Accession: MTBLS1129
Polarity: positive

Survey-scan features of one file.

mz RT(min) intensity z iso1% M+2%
90.526 3.74 4.6e3 - - -
660.512 3.74 4.1e3 - - -
255.945 3.74 2.0e4 - - -
770.090 3.74 5.3e3 3 71 -
752.666 3.74 4.7e3 2 50 -
660.080 3.74 4.3e3 - - -
752.914 3.74 4.1e3 - - -
567.028 3.75 5.2e3 3 82 -
337.225 3.75 7.7e3 1 26 -
891.240 3.75 5.7e3 - - -
890.834 3.75 4.8e3 1 24 -
742.700 3.75 4.7e3 3 67 -
742.538 3.75 3.9e3 3 106 -
891.034 3.76 6.0e3 - - -
264.121 3.76 5.3e3 - - -
750.164 3.76 5.0e3 - - -
891.444 3.76 4.2e3 - - -
837.454 3.76 1.6e4 - - -
837.254 3.76 1.2e4 1 17 -
837.654 3.76 1.2e4 - - -
326.084 3.76 9.6e3 1 19 33
749.965 3.76 7.8e3 - - -
837.855 3.76 7.8e3 - - -
749.761 3.76 7.1e3 - - -
837.055 3.76 5.9e3 1 79 -
937.202 3.77 5.4e3 - - -
581.702 3.77 4.7e3 3 81 -
750.366 3.77 4.0e3 - - -
946.694 3.77 3.9e3 - - -
761.574 3.77 1.6e4 1 62 -
768.238 3.77 1.0e4 3 73 -
773.166 3.77 9.2e3 2 65 -
773.415 3.77 9.0e3 - - -
768.070 3.77 8.1e3 3 119 -
853.463 3.77 5.8e3 - - -
772.913 3.77 5.6e3 1 44 -
853.260 3.77 5.4e3 - - -
765.575 3.77 5.0e3 - - -
936.951 3.77 4.9e3 2 95 -
918.488 3.77 4.7e3 - - -
